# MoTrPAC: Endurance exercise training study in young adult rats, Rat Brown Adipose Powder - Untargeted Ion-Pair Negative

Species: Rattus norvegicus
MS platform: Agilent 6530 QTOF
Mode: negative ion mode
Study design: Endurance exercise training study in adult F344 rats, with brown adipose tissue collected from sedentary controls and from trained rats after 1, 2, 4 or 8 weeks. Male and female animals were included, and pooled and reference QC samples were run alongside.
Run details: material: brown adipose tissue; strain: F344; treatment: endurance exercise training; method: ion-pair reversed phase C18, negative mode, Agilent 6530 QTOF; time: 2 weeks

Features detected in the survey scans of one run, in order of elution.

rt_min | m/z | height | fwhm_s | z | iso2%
10.53 | 656.831 | 4.8e3 | 9 | - | -
10.53 | 395.882 | 2.4e3 | 21 | - | -
10.53 | 462.066 | 2.2e3 | 5 | - | -
10.54 | 509.140 | 4.6e3 | 6 | 1 | -
10.56 | 798.235 | 9.7e3 | 4 | 1 | 12
10.56 | 600.066 | 9.7e3 | 6 | 1 | -
10.56 | 401.898 | 6.3e3 | 9 | - | -
10.56 | 685.044 | 6.1e3 | 5 | - | -
10.56 | 795.261 | 4.8e3 | 4 | 1 | -
10.56 | 883.213 | 4.7e3 | 5 | 1 | -
10.56 | 770.023 | 4.7e3 | 5 | 1 | -
10.56 | 512.115 | 4.6e3 | 6 | - | -
10.56 | 1081.379 | 4.3e3 | 4 | 1 | -
10.56 | 130.944 | 3.7e3 | 6 | - | -
10.56 | 594.050 | 3.2e3 | 6 | - | -
10.56 | 161.914 | 3.0e3 | 30 | - | -
10.56 | 968.191 | 2.8e3 | 4 | 1 | -
10.56 | 679.028 | 2.8e3 | 6 | - | -
10.56 | 855.000 | 2.7e3 | 4 | - | -
10.56 | 530.037 | 2.7e3 | 5 | - | -
10.56 | 509.073 | 2.7e3 | 6 | - | -
10.58 | 486.876 | 7.1e3 | 9 | - | -
10.58 | 612.947 | 5.7e3 | 9 | 1 | -
10.58 | 741.809 | 4.3e3 | 8 | - | -
10.58 | 231.943 | 4.1e3 | 9 | - | -
10.58 | 431.033 | 2.2e3 | 9 | - | -
10.59 | 571.854 | 7.8e3 | 9 | - | -
10.59 | 316.921 | 5.2e3 | 10 | - | -
10.59 | 634.930 | 3.5e3 | 11 | - | -
10.59 | 719.908 | 2.8e3 | 9 | - | -
10.59 | 804.885 | 2.6e3 | 9 | - | -
10.59 | 735.793 | 2.2e3 | 10 | - | -
10.59 | 826.788 | 2.2e3 | 29 | - | -
10.61 | 527.970 | 8.1e3 | 12 | 1 | -
10.61 | 347.149 | 8.0e3 | 5 | 1 | -
10.61 | 465.107 | 2.8e3 | 7 | - | -
10.63 | 877.923 | 8.0e3 | 6 | - | -
10.63 | 962.901 | 5.2e3 | 6 | - | -
10.63 | 1151.965 | 3.5e3 | 5 | 1 | -
10.63 | 786.929 | 3.4e3 | 6 | - | -
10.63 | 1047.876 | 3.2e3 | 5 | - | -
10.63 | 991.111 | 2.8e3 | 4 | - | -
10.63 | 871.906 | 2.3e3 | 6 | - | -
10.64 | 701.951 | 5.0e3 | 6 | - | -
10.64 | 1108.003 | 4.9e3 | 7 | - | -
10.64 | 679.969 | 4.5e3 | 5 | - | -
10.64 | 782.134 | 4.4e3 | 6 | - | -
10.64 | 1129.986 | 4.3e3 | 6 | 1 | -
10.64 | 1086.023 | 4.1e3 | 6 | 1 | -
10.64 | 902.016 | 3.6e3 | 5 | - | -
10.64 | 698.984 | 2.9e3 | 4 | - | -
10.64 | 700.934 | 2.7e3 | 5 | - | -
10.64 | 1161.068 | 2.7e3 | 5 | 1 | -
10.64 | 616.976 | 2.6e3 | 4 | - | -
10.68 | 793.101 | 8.9e3 | 5 | 1 | 11
10.73 | 1035.172 | 7.4e3 | 8 | 1 | 22
10.73 | 828.113 | 4.2e3 | 7 | 1 | -
10.73 | 904.106 | 2.7e3 | 10 | - | -
10.73 | 1057.154 | 2.4e3 | 10 | - | -
10.73 | 970.067 | 2.2e3 | 8 | - | -
10.74 | 885.093 | 4.6e3 | 7 | 1 | -
10.74 | 593.021 | 4.0e3 | 6 | - | -
10.74 | 882.116 | 2.3e3 | 6 | - | -
10.76 | 482.961 | 5.6e3 | 15 | - | -
10.78 | 621.037 | 9.1e3 | 8 | 1 | 10
10.78 | 976.086 | 8.6e3 | 9 | 1 | -
10.78 | 1061.064 | 4.0e3 | 9 | 1 | 17
10.78 | 1146.041 | 3.0e3 | 8 | - | -
10.83 | 782.133 | 5.9e3 | 7 | 1 | -
10.83 | 638.031 | 4.6e3 | 7 | 1 | -
10.84 | 417.119 | 3.1e3 | 4 | - | -
10.88 | 755.074 | 4.3e3 | 5 | - | -
10.88 | 776.109 | 3.3e3 | 7 | 1 | -
10.89 | 766.066 | 1.0e4 | 6 | 1 | 8
10.89 | 621.914 | 2.6e3 | 12 | - | -
10.89 | 873.025 | 2.4e3 | 6 | - | -
10.91 | 1012.984 | 1.1e4 | 6 | 1 | 9
10.91 | 1056.946 | 6.2e3 | 7 | 1 | 16
10.91 | 1078.928 | 4.7e3 | 7 | 1 | 11
10.91 | 719.907 | 4.5e3 | 12 | 1 | -
10.91 | 624.904 | 4.3e3 | 9 | - | -
10.91 | 851.043 | 3.7e3 | 6 | 1 | 29
10.91 | 606.930 | 3.3e3 | 8 | 1 | -
10.91 | 561.908 | 2.5e3 | 10 | - | -
10.91 | 697.924 | 2.4e3 | 12 | - | -
10.93 | 1034.965 | 9.4e3 | 6 | 1 | 9
10.93 | 634.930 | 5.7e3 | 12 | 1 | 15
10.93 | 521.008 | 4.0e3 | 7 | - | -
10.93 | 628.912 | 3.7e3 | 7 | 1 | -
10.93 | 804.884 | 3.1e3 | 13 | - | -
10.93 | 549.952 | 2.4e3 | 10 | - | -
10.93 | 1100.910 | 2.3e3 | 8 | 1 | -
10.93 | 603.956 | 2.3e3 | 7 | - | -
10.96 | 938.021 | 3.3e3 | 8 | 1 | -
10.96 | 929.075 | 2.9e3 | 7 | 1 | -
10.98 | 907.093 | 8.0e3 | 7 | 1 | 24
10.98 | 674.027 | 4.3e3 | 6 | 1 | -
10.98 | 941.031 | 3.7e3 | 6 | 1 | 48
11.04 | 770.096 | 2.3e3 | 6 | - | -
11.06 | 748.113 | 1.1e4 | 7 | 1 | -
11.06 | 462.191 | 7.5e3 | 12 | 1 | 11
11.11 | 401.899 | 4.4e3 | 18 | - | -
11.11 | 231.944 | 2.9e3 | 16 | - | -
11.13 | 772.177 | 3.1e3 | 6 | 1 | -
11.14 | 486.877 | 4.6e3 | 18 | - | -
11.16 | 316.921 | 3.0e3 | 15 | - | -
11.16 | 911.764 | 2.5e3 | 17 | - | -
11.19 | 571.854 | 4.5e3 | 17 | - | -
11.19 | 826.787 | 3.3e3 | 16 | - | -
11.21 | 100.934 | 7.7e3 | 8 | 1 | -
11.21 | 161.914 | 4.9e3 | 9 | - | -
11.21 | 395.150 | 4.5e3 | 11 | 1 | -
11.21 | 656.832 | 3.7e3 | 16 | - | -
11.21 | 741.809 | 3.1e3 | 16 | - | -
11.21 | 459.194 | 2.5e3 | 7 | - | -
11.23 | 115.921 | 7.9e3 | 10 | - | -
11.23 | 63.993 | 5.8e3 | 11 | - | -
11.23 | 194.989 | 5.5e3 | 8 | - | -
11.23 | 822.127 | 3.9e3 | 6 | - | -
11.23 | 241.011 | 3.7e3 | 6 | - | -
11.23 | 823.130 | 3.3e3 | 5 | 1 | -
11.23 | 907.104 | 2.5e3 | 4 | - | -
11.23 | 99.926 | 2.4e3 | 10 | - | -
11.24 | 1146.070 | 6.1e3 | 12 | 1 | 26
11.24 | 1042.221 | 3.4e3 | 6 | 1 | 30
11.24 | 62.988 | 3.3e3 | 10 | - | -
11.24 | 112.986 | 2.7e3 | 5 | - | -
11.26 | 945.135 | 2.9e3 | 6 | 1 | -
11.28 | 1159.103 | 8.1e3 | 8 | 1 | 27
11.28 | 561.541 | 3.7e3 | 9 | 2 | -
11.28 | 125.984 | 2.7e3 | 9 | - | -
11.28 | 128.949 | 2.7e3 | 9 | - | -
11.29 | 1097.633 | 5.6e3 | 6 | 2 | -
11.29 | 226.996 | 5.3e3 | 6 | - | -
11.29 | 126.988 | 3.2e3 | 11 | - | -
11.31 | 1072.678 | 1.2e4 | 6 | - | -
11.31 | 1109.123 | 6.4e3 | 7 | 1 | 52
11.31 | 1131.104 | 4.0e3 | 8 | 1 | 38
11.31 | 1153.089 | 2.3e3 | 9 | 1 | -
11.31 | 207.012 | 2.2e3 | 6 | - | -
11.31 | 1090.150 | 2.2e3 | 5 | 1 | -
11.33 | 546.076 | 8.6e3 | 7 | 2 | -
11.33 | 1127.097 | 7.5e3 | 8 | 1 | 56
11.33 | 1104.150 | 6.1e3 | 6 | 2 | -
11.33 | 1115.644 | 2.9e3 | 6 | 1 | -
11.33 | 563.044 | 2.7e3 | 7 | 1 | -
11.34 | 618.204 | 3.2e3 | 7 | 1 | -
11.36 | 940.621 | 9.0e3 | 5 | 2 | -
11.36 | 1014.151 | 7.8e3 | 7 | 1 | 18
11.36 | 951.612 | 3.5e3 | 5 | 2 | -
11.38 | 382.549 | 5.9e3 | 5 | 2 | -
11.38 | 814.088 | 2.4e3 | 6 | - | -
11.39 | 1171.642 | 7.8e3 | 5 | 1 | -
11.39 | 1182.632 | 7.8e3 | 6 | 2 | -
11.39 | 852.139 | 6.7e3 | 7 | 1 | 15
11.39 | 1172.144 | 5.0e3 | 4 | 2 | -
11.39 | 1193.623 | 4.9e3 | 5 | 2 | -
11.39 | 867.045 | 3.8e3 | 7 | 1 | -
11.39 | 889.028 | 2.9e3 | 7 | - | -
11.39 | 866.029 | 2.5e3 | 6 | - | -
11.39 | 886.061 | 2.4e3 | 6 | 1 | -
11.39 | 799.083 | 2.2e3 | 6 | - | -
11.41 | 999.317 | 5.4e3 | 7 | 1 | 17
11.41 | 798.094 | 2.8e3 | 6 | - | -
11.43 | 1103.141 | 5.5e3 | 5 | - | -
11.43 | 1125.114 | 2.8e3 | 5 | 1 | -
11.44 | 1064.998 | 7.2e3 | 6 | 1 | 16
11.44 | 1149.975 | 4.7e3 | 6 | 1 | -
11.46 | 399.322 | 5.0e3 | 10 | 1 | -
11.46 | 415.209 | 2.3e3 | 6 | - | -
11.48 | 402.297 | 4.8e3 | 9 | 1 | -
11.48 | 549.169 | 3.1e3 | 5 | - | -
11.49 | 937.057 | 9.5e3 | 6 | 1 | 14
11.49 | 811.118 | 4.0e3 | 6 | 1 | -
11.49 | 1191.990 | 3.4e3 | 6 | 1 | -
11.49 | 339.301 | 2.9e3 | 5 | - | -
11.51 | 852.085 | 9.5e3 | 6 | 1 | 11
11.51 | 915.076 | 8.3e3 | 6 | 1 | -
11.51 | 1022.034 | 5.7e3 | 6 | 1 | 23
11.51 | 432.181 | 4.7e3 | 5 | 1 | -
11.51 | 1107.012 | 4.5e3 | 6 | 1 | -
11.51 | 780.124 | 2.7e3 | 5 | - | -
11.53 | 1055.348 | 4.7e3 | 4 | 1 | 20
11.53 | 369.241 | 3.0e3 | 6 | - | -
11.54 | 366.266 | 1.1e4 | 6 | - | -
11.56 | 116.929 | 3.0e3 | 34 | - | -
11.56 | 637.287 | 2.7e3 | 6 | 1 | -
11.57 | 818.012 | 6.7e3 | 7 | 2 | -
11.59 | 866.158 | 5.5e3 | 8 | 1 | 19
11.66 | 1122.188 | 9.5e3 | 7 | 1 | 26
11.66 | 1144.169 | 4.0e3 | 8 | 1 | 30
11.66 | 1166.152 | 2.5e3 | 7 | 1 | -
11.66 | 560.591 | 2.2e3 | 7 | 2 | -
11.67 | 477.185 | 7.7e3 | 5 | 1 | -
11.69 | 168.990 | 6.9e3 | 6 | - | -
11.74 | 784.149 | 8.6e3 | 5 | 1 | 9
11.74 | 357.312 | 3.8e3 | 7 | 1 | -
11.74 | 1104.177 | 2.2e3 | 7 | 1 | -
11.77 | 756.183 | 4.8e3 | 6 | 1 | -
11.79 | 201.023 | 1.2e4 | 5 | 1 | -
